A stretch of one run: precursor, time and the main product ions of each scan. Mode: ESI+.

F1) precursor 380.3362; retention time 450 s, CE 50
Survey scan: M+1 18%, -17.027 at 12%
mz,intensity
53.0987,708
97.1919,780
228.4351,999

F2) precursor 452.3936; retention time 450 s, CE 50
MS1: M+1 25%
mz,intensity
100.8509,739
107.9732,721
120.0038,821
243.8900,999

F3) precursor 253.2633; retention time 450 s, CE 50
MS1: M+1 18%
mz,intensity
85.0760,196
200.0643,173
240.8158,162
253.2645,999

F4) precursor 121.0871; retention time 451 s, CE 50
mz,intensity
40.7994,215
45.3495,238
52.6429,218
71.7275,192
74.0783,999
75.0040,225
121.0878,325

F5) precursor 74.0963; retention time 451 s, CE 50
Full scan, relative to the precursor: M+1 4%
mz,intensity
46.0650,97
74.0963,999

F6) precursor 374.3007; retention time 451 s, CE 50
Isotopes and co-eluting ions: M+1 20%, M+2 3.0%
mz,intensity
111.1456,867
147.8532,999
167.0592,939
173.0681,827
351.2621,896

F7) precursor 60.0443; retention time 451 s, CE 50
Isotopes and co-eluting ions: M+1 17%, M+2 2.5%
mz,intensity
42.0338,20
43.0178,368
60.0443,999

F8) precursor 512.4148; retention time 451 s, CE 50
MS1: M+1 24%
mz,intensity
89.0597,999
112.1168,865
412.2895,814
416.6653,817
458.0334,920
500.6793,786

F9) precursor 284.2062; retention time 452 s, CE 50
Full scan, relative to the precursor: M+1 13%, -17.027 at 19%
mz,intensity
65.4271,881
132.4540,923
265.3372,999

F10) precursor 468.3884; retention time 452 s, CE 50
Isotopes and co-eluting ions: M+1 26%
mz,intensity
89.4354,760
110.2852,829
136.4243,999
363.0163,802

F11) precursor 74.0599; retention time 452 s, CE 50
mz,intensity
46.0650,999
74.0599,98

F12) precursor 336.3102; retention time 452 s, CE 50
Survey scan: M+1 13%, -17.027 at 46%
mz,intensity
80.6129,795
116.8526,999
227.3173,802

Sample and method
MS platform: Thermo Orbitrap Exploris 240
Run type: blank
Dataset: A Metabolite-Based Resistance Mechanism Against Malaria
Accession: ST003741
